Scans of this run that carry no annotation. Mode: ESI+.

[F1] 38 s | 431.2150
{"peak_mz": [70.060,84.046,116.070,120.080,146.048,148.058,169.134,185.090,187.132,198.131,203.102,217.120,229.118,235.096,297.177,332.143,333.144,340.105],
 "I": [9.6,9.6,9.3,12.1,11.2,39.6,12.4,28.1,10.4,12.1,11.5,30.1,12.4,34.3,10.4,100.0,9.8,9.8]}

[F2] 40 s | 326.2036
{"peak_mz": [70.063,84.081,86.092,116.070,144.045,159.075,170.097,183.146,190.054,199.086,213.124,217.198,247.035,264.121,271.990,278.174,292.112,315.041],
 "I": [16.7,8.4,7.4,10.3,11.3,7.6,5.4,24.1,10.6,9.3,100.0,7.9,8.1,6.4,6.6,5.9,10.8,8.1]}

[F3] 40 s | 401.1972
{"peak_mz": [70.064,98.061,127.080,155.081,157.136,169.134,173.093,185.078,197.115,205.086,225.151,232.100,238.091,251.149,269.107,284.127,302.134,303.138],
 "I": [13.2,9.3,33.1,11.9,13.5,16.4,10.6,9.3,10.9,10.9,13.2,10.3,9.6,10.0,9.3,10.3,100.0,25.7]}

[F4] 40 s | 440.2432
{"peak_mz": [70.067,84.043,147.074,166.056,169.130,182.089,183.183,197.127,198.125,203.108,213.086,227.104,230.118,244.127,245.131,259.090,326.180,370.202],
 "I": [8.6,9.8,21.0,7.0,11.7,9.1,8.8,9.1,8.0,14.0,9.1,16.6,51.3,100.0,24.1,8.8,7.3,7.8]}

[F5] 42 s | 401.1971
{"peak_mz": [70.061,127.088,148.059,155.079,156.083,159.084,189.044,205.083,229.148,244.128,254.148,255.145,258.137,284.128,291.067,302.136,303.144,315.121],
 "I": [15.5,13.9,16.2,27.5,11.1,8.8,8.8,10.2,7.4,11.8,7.6,8.3,7.6,7.4,8.6,100.0,18.5,8.3]}

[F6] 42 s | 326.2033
{"peak_mz": [98.061,102.052,116.066,123.081,167.151,170.072,172.040,183.140,184.116,190.027,208.016,209.093,213.123,214.124,215.136,253.083,265.024,301.191],
 "I": [9.4,6.1,11.3,8.3,8.3,6.3,11.8,7.4,11.3,8.3,9.9,6.9,100.0,15.4,7.4,6.9,8.0,9.1]}

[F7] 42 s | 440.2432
{"peak_mz": [70.064,130.047,136.080,141.107,147.075,169.136,186.007,197.124,198.125,209.093,213.081,227.101,230.111,244.129,245.132,284.042,389.179,396.088],
 "I": [6.6,6.4,7.6,5.4,62.6,22.3,5.6,10.9,6.4,7.2,6.8,15.1,22.7,100.0,12.1,6.4,5.8,6.2]}

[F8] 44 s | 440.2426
{"peak_mz": [130.044,147.075,169.128,183.149,203.109,204.100,212.982,213.089,227.103,230.118,231.110,244.129,246.074,287.101,310.139,337.127,349.051,362.067],
 "I": [5.6,34.7,12.9,5.9,4.8,4.8,5.4,5.9,10.1,13.5,6.5,100.0,4.0,4.2,5.0,6.0,4.5,4.2]}

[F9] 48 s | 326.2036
{"peak_mz": [70.061,86.092,98.061,116.070,154.012,183.149,211.107,213.124,214.131,215.136,229.148,239.125,241.061,280.155,282.154,283.078,291.056,317.104],
 "I": [7.1,6.5,12.6,22.9,6.5,5.0,5.0,100.0,11.3,9.3,9.3,8.1,5.5,8.1,6.3,5.5,5.3,4.8]}

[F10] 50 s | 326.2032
{"peak_mz": [86.095,98.055,116.069,126.055,136.080,146.026,184.073,201.034,210.108,212.136,213.123,214.135,224.119,227.068,244.098,259.902,268.929,317.104],
 "I": [11.8,8.1,16.7,8.1,8.1,6.4,15.7,9.1,9.8,7.6,100.0,13.5,7.8,5.9,5.4,5.6,6.1,5.4]}

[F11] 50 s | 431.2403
{"peak_mz": [70.065,86.089,146.061,148.058,157.100,181.096,187.142,189.075,196.078,199.113,205.085,217.118,227.097,233.113,235.091,318.164,336.179,351.078],
 "I": [8.8,9.8,8.0,7.2,6.9,8.0,21.5,9.6,8.5,9.6,7.2,100.0,6.6,7.2,9.3,11.4,7.2,7.4]}

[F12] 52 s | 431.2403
{"peak_mz": [86.092,157.096,159.084,181.102,186.041,187.143,205.094,209.054,217.118,226.224,235.100,239.071,244.129,246.024,249.063,271.087,318.178,413.230],
 "I": [15.4,7.8,7.2,9.1,6.8,9.5,6.1,5.7,100.0,6.1,6.5,6.5,10.5,7.8,5.3,6.1,5.7,9.9]}

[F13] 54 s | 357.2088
{"peak_mz": [86.094,102.052,130.050,147.075,155.081,185.164,201.052,211.144,227.102,229.107,230.075,240.121,242.180,244.130,245.133,251.119,277.941,289.113],
 "I": [19.0,7.1,21.8,65.6,5.9,5.9,4.8,5.0,12.6,6.1,7.4,7.4,7.1,100.0,16.9,5.8,5.2,5.4]}

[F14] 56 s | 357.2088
{"peak_mz": [70.061,84.044,86.095,101.076,126.055,130.045,147.076,148.058,160.001,163.112,199.113,211.033,218.996,223.099,227.103,244.131,245.134,266.104],
 "I": [8.2,5.5,5.5,5.0,6.2,11.7,31.7,5.2,7.0,5.7,5.2,5.4,6.9,6.5,21.0,100.0,9.4,6.4]}

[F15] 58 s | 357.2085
{"peak_mz": [70.062,71.068,86.092,130.048,135.026,147.074,148.081,181.098,183.140,185.167,213.153,218.996,227.104,244.129,245.124,246.160,319.856],
 "I": [18.3,4.2,4.9,7.2,4.3,40.0,8.1,6.8,4.0,5.6,4.6,6.1,9.4,100.0,15.9,5.1,4.9]}

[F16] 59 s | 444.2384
{"peak_mz": [96.083,140.070,147.075,169.134,184.107,185.092,185.159,202.120,212.101,213.089,214.085,215.139,230.113,231.114,244.128,253.092,264.131,276.931],
 "I": [7.6,20.3,13.5,7.8,13.5,29.6,15.2,14.2,12.0,17.5,7.8,100.0,77.8,11.6,20.1,8.0,9.7,9.7]}

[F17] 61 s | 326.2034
{"peak_mz": [86.115,97.066,156.027,166.122,167.150,168.050,175.121,183.143,184.038,191.118,207.024,213.124,214.124,232.100,247.075,264.090,288.073,294.995],
 "I": [8.8,7.2,4.8,6.0,7.2,5.3,4.5,11.9,10.0,7.2,11.9,100.0,11.9,8.6,6.0,7.6,5.3,5.7]}

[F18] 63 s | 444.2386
{"peak_mz": [74.060,140.070,147.072,159.913,184.107,185.090,185.164,196.058,202.122,212.109,213.085,214.091,215.141,230.116,231.117,244.127,329.197,333.986],
 "I": [11.2,35.4,15.6,11.5,53.9,18.0,15.9,10.9,22.9,11.7,31.0,14.6,100.0,84.9,15.9,21.6,13.8,12.0]}

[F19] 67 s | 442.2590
{"peak_mz": [70.067,127.088,138.020,184.102,195.122,197.122,208.126,211.104,212.102,213.101,215.135,230.113,231.112,244.131,245.132,314.137,327.171,379.743],
 "I": [14.1,8.4,9.0,9.2,8.4,9.5,12.8,8.7,10.3,14.7,9.8,100.0,14.7,12.5,13.3,10.3,9.0,11.7]}

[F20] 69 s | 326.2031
{"peak_mz": [70.061,84.075,98.055,116.067,155.963,156.027,166.056,181.102,183.116,184.151,190.027,206.126,213.124,214.132,256.062,266.270,293.159,299.115],
 "I": [7.7,10.3,12.4,16.6,6.6,8.4,6.3,8.7,6.9,8.4,8.4,7.9,100.0,17.9,6.3,8.4,6.9,9.2]}

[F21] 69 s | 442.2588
{"peak_mz": [86.092,116.063,147.075,169.093,170.139,173.128,185.162,186.172,213.084,227.105,230.113,231.114,234.114,244.129,246.174,262.115],
 "I": [9.2,5.3,4.0,5.0,5.3,7.7,14.5,4.0,10.1,4.8,100.0,7.9,4.0,17.7,4.2,5.5]}

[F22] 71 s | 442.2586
{"peak_mz": [70.064,86.092,133.059,171.080,185.167,193.018,197.122,211.135,213.090,214.091,228.116,229.118,230.116,231.116,232.119,244.132,322.198,362.856],
 "I": [8.4,15.6,7.9,6.9,9.2,7.2,8.2,9.0,41.7,18.2,6.9,6.9,100.0,8.4,8.2,11.0,9.5,7.4]}

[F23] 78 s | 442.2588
{"peak_mz": [70.068,84.954,86.095,124.073,137.085,184.082,185.164,186.162,213.090,215.043,218.120,230.115,231.122,244.129,245.135,268.114,367.717,433.186],
 "I": [6.6,6.7,10.8,6.4,4.9,5.2,18.4,12.1,16.9,5.4,5.1,100.0,23.3,18.0,4.9,5.7,6.9,6.1]}

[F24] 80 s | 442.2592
{"peak_mz": [86.092,127.052,133.067,166.097,167.093,169.126,185.165,213.092,214.088,229.167,230.116,231.117,244.129,245.115,246.114,337.150,355.055,363.099],
 "I": [9.4,7.4,12.7,5.5,6.3,8.4,24.7,22.9,6.3,5.9,100.0,19.0,12.3,5.5,7.0,5.5,5.9,5.7]}

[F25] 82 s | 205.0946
{"peak_mz": [91.052,115.052,117.057,118.064,119.071,130.062,131.070,132.077,142.065,143.069,144.079,146.061,147.062,148.066,159.090,170.060,171.068,188.066],
 "I": [38.4,36.2,26.3,100.0,9.0,13.3,12.6,38.6,37.1,57.8,55.3,75.3,11.9,7.6,27.2,25.6,10.8,23.4]}

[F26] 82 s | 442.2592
{"peak_mz": [70.061,133.063,144.022,169.126,175.113,185.165,188.067,195.078,197.140,199.068,213.091,214.087,230.115,231.112,232.119,240.932,344.777,425.040],
 "I": [19.1,14.2,5.1,6.2,5.7,12.7,8.9,5.4,4.6,6.1,27.2,9.9,100.0,21.7,5.3,4.9,6.4,4.6]}

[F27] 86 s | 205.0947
{"peak_mz": [91.051,115.050,117.059,118.063,119.070,120.066,130.066,132.083,133.087,142.064,143.069,144.079,146.059,147.062,159.090,170.057,188.064,190.036],
 "I": [30.1,20.4,35.0,100.0,10.0,8.6,25.2,19.0,13.4,32.6,54.4,53.5,82.2,39.6,19.9,19.7,17.4,8.8]}

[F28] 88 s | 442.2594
{"peak_mz": [70.067,86.098,185.166,213.086,230.114,231.115,244.129],
 "I": [8.6,6.4,20.9,41.2,100.0,10.2,8.8]}

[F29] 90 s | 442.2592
{"peak_mz": [70.063,86.095,185.165,186.166,213.087,230.114,231.111,244.126],
 "I": [11.5,10.5,12.9,5.8,20.7,100.0,8.7,9.0]}

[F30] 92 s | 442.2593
{"peak_mz": [70.061,86.093,185.162,197.121,213.087,214.091,230.113,231.120,233.065,244.132],
 "I": [12.6,8.0,18.3,4.9,21.9,5.6,100.0,13.1,4.8,12.3]}

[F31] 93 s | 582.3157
{"peak_mz": [84.077,129.100,179.117,215.143,234.095,240.096,305.164,309.937,323.653,343.226,344.244,351.159,368.189,369.197,399.100,465.249,494.758,582.322],
 "I": [11.0,33.6,9.9,100.0,7.5,11.0,8.1,13.6,9.6,19.1,7.8,9.3,11.9,12.2,7.5,10.4,8.7,41.2]}

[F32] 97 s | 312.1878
{"peak_mz": [70.061,116.077,136.065,147.841,174.052,181.102,192.142,213.121,214.123,239.055,243.054,256.123,260.056,270.216,272.200,276.900,294.918,296.069],
 "I": [13.7,6.4,7.8,12.0,5.6,7.0,11.2,100.0,5.9,5.3,7.6,9.2,9.5,10.6,10.1,6.2,12.6,5.3]}

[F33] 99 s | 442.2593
{"peak_mz": [70.065,86.093,133.057,147.076,173.127,185.166,213.087,227.101,230.114,231.119,233.067,234.066,244.130,329.179],
 "I": [6.6,5.6,4.5,11.9,10.3,16.7,13.5,4.6,100.0,10.5,4.7,5.1,30.1,8.0]}

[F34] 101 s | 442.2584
{"peak_mz": [70.061,128.104,130.052,133.061,147.075,169.132,173.122,185.165,201.124,213.086,214.090,227.098,230.112,231.113,233.066,234.075,244.130,245.131],
 "I": [11.6,4.7,7.5,5.8,4.6,4.7,5.9,17.2,7.2,21.3,6.3,9.5,100.0,5.7,20.6,4.4,22.9,4.6]}

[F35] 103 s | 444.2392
{"peak_mz": [86.092,128.103,130.051,147.074,148.077,173.128,185.165,197.139,207.107,213.087,227.103,230.113,233.070,244.129,245.129,336.097],
 "I": [9.5,4.6,5.9,59.7,6.5,19.5,8.3,6.3,5.2,7.8,14.6,47.1,8.7,100.0,19.4,4.6]}

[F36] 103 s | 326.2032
{"peak_mz": [70.061,116.070,169.035,183.151,192.018,207.052,209.988,211.132,213.124,214.122,215.130,223.033,229.147,235.130,276.158,278.121,281.073,293.115],
 "I": [6.3,7.1,6.8,20.3,8.9,6.3,7.1,6.8,100.0,8.6,7.6,7.1,11.9,6.8,7.6,6.6,6.1,5.8]}

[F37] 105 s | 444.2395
{"peak_mz": [70.066,86.091,130.052,147.076,173.130,201.124,227.103,230.114,244.129,245.135],
 "I": [4.5,5.1,6.0,19.7,26.5,4.8,6.6,23.4,100.0,5.8]}

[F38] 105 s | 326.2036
{"peak_mz": [70.063,86.096,116.067,138.072,153.048,172.079,176.025,181.050,183.149,185.104,205.066,213.125,214.126,229.162,232.110,250.100,267.061,268.125],
 "I": [28.9,11.1,9.5,8.8,7.5,7.5,7.8,7.0,7.5,8.5,7.3,100.0,14.6,9.5,8.8,7.3,8.5,11.3]}

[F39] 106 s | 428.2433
{"peak_mz": [70.060,86.096,101.096,147.074,153.100,157.133,171.110,213.112,217.120,227.099,244.128,245.117,261.129,296.157,314.173,316.174,408.192],
 "I": [10.4,10.1,4.1,26.5,4.4,15.0,4.4,4.2,5.1,7.8,100.0,5.8,4.2,4.8,9.7,4.2,4.1]}

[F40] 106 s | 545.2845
{"peak_mz": [119.080,153.095,169.127,171.113,185.086,195.075,203.099,208.074,213.090,215.143,216.137,230.115,231.113,296.135,298.182,316.187,331.157,409.193],
 "I": [19.9,14.0,15.2,17.3,15.5,19.0,41.4,14.3,25.0,92.6,22.0,100.0,22.3,14.9,28.6,54.4,36.3,14.0]}

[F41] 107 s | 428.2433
{"peak_mz": [70.062,84.046,86.095,130.048,147.075,157.131,173.086,180.074,186.129,197.122,227.103,236.108,244.131,245.132,254.108,297.145,300.097],
 "I": [5.2,5.8,6.9,15.4,49.8,15.2,4.1,6.2,5.3,4.6,17.2,4.2,100.0,14.1,5.6,4.1,4.5]}

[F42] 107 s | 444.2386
{"peak_mz": [70.063,86.095,147.077,159.081,169.134,173.124,174.136,185.084,185.163,197.127,213.095,227.103,230.114,231.094,244.131,245.128,317.093,321.158],
 "I": [36.8,9.1,27.5,10.1,36.5,34.8,10.1,12.1,9.8,23.4,14.9,36.0,56.4,19.1,100.0,13.6,9.3,9.6]}

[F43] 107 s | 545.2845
{"peak_mz": [72.076,119.080,140.072,195.090,199.111,202.121,212.103,213.084,215.139,216.138,230.115,231.125,268.138,287.157,292.123,298.180,316.186,331.161],
 "I": [4.4,5.2,5.8,4.5,10.8,8.5,9.2,6.5,100.0,9.7,69.8,4.5,5.0,4.5,4.6,8.2,12.3,15.3]}

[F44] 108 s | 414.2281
{"peak_mz": [70.064,86.093,115.090,117.075,130.046,143.117,147.076,157.128,166.089,171.146,198.114,199.157,213.124,215.136,226.109,227.104,244.129,245.130],
 "I": [17.3,20.0,7.5,8.5,17.3,14.3,61.3,6.7,6.2,8.7,7.1,6.2,68.2,7.5,6.9,25.1,100.0,22.9]}

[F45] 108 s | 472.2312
{"peak_mz": [180.109,181.096,183.110,199.123,207.097,208.107,209.095,211.104,229.115,244.131,260.120,284.086,338.139,355.158,359.162,360.166,454.228,455.238],
 "I": [23.1,37.1,27.7,13.0,17.3,100.0,64.8,13.7,52.4,22.5,17.3,14.7,21.5,18.9,13.7,19.9,49.2,22.2]}

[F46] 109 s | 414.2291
{"peak_mz": [70.063,72.078,116.072,130.048,143.116,147.077,148.080,213.123,214.123,227.101,244.129,245.135],
 "I": [9.6,4.1,6.2,10.5,13.0,41.5,5.3,25.8,4.7,20.8,100.0,12.5]}

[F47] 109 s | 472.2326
{"peak_mz": [70.061,102.055,180.118,181.098,182.097,183.114,199.121,208.111,209.093,211.112,227.098,229.117,244.133,337.159,338.132,344.179,355.162,454.229],
 "I": [16.6,12.6,15.5,59.5,13.6,32.1,12.6,100.0,62.3,14.3,16.9,55.0,20.8,12.4,26.9,12.2,37.2,33.5]}

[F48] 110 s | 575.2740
{"peak_mz": [120.080,126.055,198.118,216.099,217.127,218.136,226.116,227.111,234.107,244.130,245.126,246.132,313.155,331.161,332.168,428.214,429.215,462.189],
 "I": [47.0,18.3,13.8,20.3,100.0,37.0,21.5,16.0,14.6,22.4,53.0,17.8,16.3,85.4,16.0,90.8,42.4,14.9]}

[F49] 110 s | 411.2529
{"peak_mz": [70.067,84.040,116.063,130.046,143.120,147.074,171.146,173.086,182.081,211.111,213.123,214.126,227.103,229.160,244.128,245.131,256.134,261.085],
 "I": [5.9,5.6,6.4,20.5,14.7,53.0,6.3,4.1,4.1,4.9,65.0,12.5,21.1,4.9,100.0,5.4,4.2,4.1]}

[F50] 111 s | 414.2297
{"peak_mz": [70.063,86.095,116.072,130.049,143.118,147.076,213.124,214.126,227.103,244.130,245.131],
 "I": [11.3,7.5,5.4,16.8,11.3,47.8,40.3,6.2,9.1,100.0,7.3]}

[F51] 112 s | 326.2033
{"peak_mz": [70.061,86.102,98.061,110.066,116.068,146.026,183.149,190.027,207.079,213.123,214.127,215.133,223.100,227.109,234.075,260.138,282.154,317.127],
 "I": [20.0,5.5,4.6,4.9,7.6,8.6,9.7,16.7,4.9,100.0,7.2,9.4,4.8,4.6,7.0,6.0,5.8,5.8]}

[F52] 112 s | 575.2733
{"peak_mz": [120.081,147.075,198.125,216.097,217.130,226.119,234.109,244.130,245.132,246.130,314.138,323.169,331.160,332.164,411.185,428.213,429.215,575.275],
 "I": [15.7,8.3,11.4,10.8,33.6,30.4,13.8,19.9,46.3,7.0,6.8,10.0,35.1,15.2,6.9,100.0,26.6,9.5]}

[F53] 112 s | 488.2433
{"peak_mz": [84.040,120.080,129.066,147.080,171.074,182.043,209.094,215.146,217.133,227.102,229.155,244.130,245.131,246.127,258.103,341.181,342.183,373.172],
 "I": [8.6,22.2,15.8,16.3,17.8,42.4,11.7,9.6,78.2,10.4,50.5,100.0,34.4,9.6,18.6,58.5,13.3,13.6]}

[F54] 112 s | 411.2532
{"peak_mz": [70.061,72.080,116.070,147.075,171.151,199.141,213.123,214.125,227.101,244.129],
 "I": [5.5,4.8,10.8,7.6,4.7,7.0,100.0,10.0,4.2,14.8]}

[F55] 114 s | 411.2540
{"peak_mz": [70.063,116.070,171.148,213.124,214.127],
 "I": [4.2,11.1,11.2,100.0,13.1]}

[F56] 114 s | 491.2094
{"peak_mz": [70.061,120.081,171.077,181.063,182.044,183.149,215.134,217.132,218.132,227.114,229.155,230.156,244.129,245.130,263.075,341.181,342.190,427.221],
 "I": [12.7,12.9,28.8,10.5,74.8,11.3,7.5,22.6,13.7,8.2,100.0,21.6,28.8,9.9,8.2,18.9,8.9,10.5]}

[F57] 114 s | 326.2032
{"peak_mz": [70.066,98.061,116.069,120.046,169.076,183.148,184.160,190.050,211.142,213.125,214.125,215.138,229.153,230.104,241.051,257.145,271.192,272.141],
 "I": [21.2,10.8,12.4,9.9,7.1,20.5,9.9,6.8,12.2,100.0,7.1,10.1,18.8,7.9,9.1,6.8,6.9,7.3]}

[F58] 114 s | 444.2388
{"peak_mz": [70.061,72.076,86.095,130.051,147.075,173.127,174.129,199.177,212.100,213.116,227.101,230.113,239.135,244.128,245.121,246.122],
 "I": [5.1,5.8,4.4,5.0,27.6,20.7,4.6,4.7,10.2,4.6,14.1,5.2,5.7,100.0,14.1,6.0]}

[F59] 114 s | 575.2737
{"peak_mz": [70.066,120.081,126.053,167.110,187.107,199.102,213.129,216.088,217.136,226.119,234.106,244.136,245.130,313.153,331.161,332.158,428.213,429.216],
 "I": [8.0,23.6,13.1,8.8,7.7,11.9,7.0,7.0,51.3,24.6,10.8,8.3,43.6,11.7,64.7,8.7,100.0,14.1]}

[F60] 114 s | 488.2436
{"peak_mz": [120.079,147.076,154.046,171.078,182.042,183.149,195.113,215.141,217.132,219.138,227.102,229.153,230.149,244.129,245.127,246.048,341.184,342.179],
 "I": [35.1,19.9,10.2,16.2,34.0,12.1,10.2,11.4,58.0,13.0,13.8,97.6,18.8,100.0,30.1,11.1,90.8,15.9]}

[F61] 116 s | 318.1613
{"peak_mz": [70.061,84.078,120.082,125.084,130.065,153.098,173.125,181.096,182.101,186.094,215.121,216.123,227.119,228.128,255.114,256.115,300.175,301.178],
 "I": [23.2,17.7,16.6,11.2,16.1,23.7,27.2,22.6,16.1,15.3,13.9,13.1,22.1,13.1,25.3,15.0,100.0,24.8]}

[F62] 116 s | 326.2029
{"peak_mz": [70.062,84.043,86.094,116.069,183.148,185.163,190.030,192.089,213.123,214.125,221.099,229.154],
 "I": [19.9,5.3,9.9,15.3,14.6,11.8,5.0,4.4,100.0,12.2,4.2,11.6]}

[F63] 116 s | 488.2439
{"peak_mz": [70.067,86.092,120.080,130.044,147.075,182.046,191.066,195.110,217.133,227.107,229.153,241.001,244.130,245.127,246.127,341.181,342.186,343.181],
 "I": [14.9,20.0,22.4,14.6,41.4,16.8,13.5,20.8,83.5,14.6,23.5,15.1,100.0,69.5,17.0,88.4,14.6,15.4]}

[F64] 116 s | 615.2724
{"peak_mz": [129.102,150.058,181.097,209.093,222.121,240.133,247.111,248.114,286.141,351.167,369.176,466.226,615.282],
 "I": [7.6,7.1,4.5,12.7,10.1,10.0,100.0,11.3,5.7,9.9,24.4,4.5,6.8]}

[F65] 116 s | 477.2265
{"peak_mz": [120.074,150.052,151.061,157.095,158.094,167.079,168.064,185.096,186.094,188.038,214.053,224.081,229.156,230.156,237.121,249.095,320.930,355.740],
 "I": [4.4,20.7,17.9,36.9,5.5,4.4,10.1,4.9,4.0,4.2,31.8,4.3,100.0,9.1,6.1,14.2,4.4,4.6]}

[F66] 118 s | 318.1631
{"peak_mz": [70.064,84.079,120.079,125.071,130.071,147.112,153.102,181.099,182.068,203.113,217.132,226.153,227.119,244.165,255.113,283.137,300.171,301.173],
 "I": [10.9,11.9,29.0,15.3,20.6,11.9,39.9,25.3,8.0,10.2,15.9,7.8,44.0,32.2,18.6,9.2,100.0,28.4]}

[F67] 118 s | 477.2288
{"peak_mz": [74.058,124.038,150.053,151.063,157.098,168.065,169.134,181.098,185.091,188.037,199.109,201.118,214.054,217.112,229.154,230.157,249.089,378.121],
 "I": [10.9,8.0,44.7,38.8,42.2,26.9,12.7,8.2,9.0,8.4,9.7,8.3,20.4,10.2,100.0,11.5,18.8,10.2]}

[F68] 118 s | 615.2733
{"peak_mz": [116.072,129.096,150.060,167.085,209.091,227.122,229.156,230.148,240.131,244.127,247.111,258.112,339.193,344.115,358.140,368.149,369.177,521.268],
 "I": [18.5,12.2,12.4,9.4,14.9,10.4,22.4,23.6,22.6,15.9,100.0,13.0,14.5,11.6,17.9,15.9,23.6,13.4]}

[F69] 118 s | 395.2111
{"peak_mz": [70.067,110.072,129.101,155.094,175.097,183.149,199.113,217.118,218.123,221.121,248.108,249.100,266.125,267.124,314.174,328.143,363.181,364.169],
 "I": [15.8,100.0,13.3,55.6,17.4,14.6,12.1,61.6,12.4,12.1,17.4,25.4,68.7,27.0,17.8,21.1,14.4,15.3]}

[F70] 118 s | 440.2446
{"peak_mz": [86.096,116.070,143.045,167.079,183.149,184.105,195.076,196.066,211.147,212.103,213.100,227.113,229.156,256.114,293.137,310.135,327.173,328.171],
 "I": [11.2,9.2,17.9,24.5,34.8,21.9,27.1,23.9,18.6,100.0,26.0,11.2,48.4,9.6,8.8,16.8,39.0,9.0]}

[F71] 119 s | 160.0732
{"peak_mz": [95.049,105.068,115.049,117.056,118.062,120.046,128.002,130.066,142.071,158.056,160.076],
 "I": [5.0,2.3,3.3,11.8,9.3,3.0,3.9,3.1,1.9,2.3,100.0]}

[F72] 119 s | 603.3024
{"peak_mz": [136.075,147.079,169.133,197.133,203.107,227.102,233.129,244.128,245.127,261.124,326.168,361.207,407.204,504.248,603.305],
 "I": [4.4,7.1,15.9,11.8,4.4,4.6,5.1,100.0,9.1,7.2,7.4,5.6,4.5,9.5,11.1]}

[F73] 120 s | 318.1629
{"peak_mz": [70.061,84.080,120.080,125.072,129.101,130.074,147.114,153.103,181.099,203.120,217.130,227.120,228.119,244.165,255.116,300.170,301.173,302.168],
 "I": [15.6,12.8,17.6,16.2,8.4,6.9,7.7,15.0,18.5,7.8,16.7,39.4,9.4,38.5,15.2,100.0,29.0,9.3]}

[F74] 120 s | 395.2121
{"peak_mz": [70.063,86.092,110.070,136.065,155.092,156.087,176.081,209.094,217.117,221.105,225.133,248.116,249.098,266.124,267.131,328.146,339.193,363.175],
 "I": [10.7,8.5,41.1,7.5,88.7,7.8,7.6,8.4,90.3,17.6,11.0,8.4,29.2,100.0,10.6,8.8,7.8,9.8]}

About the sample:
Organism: Pseudomonas aeruginosa
Instrument: microTOF LC
Sample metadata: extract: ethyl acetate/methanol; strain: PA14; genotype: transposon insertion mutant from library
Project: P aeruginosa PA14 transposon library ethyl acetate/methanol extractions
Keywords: proteomics
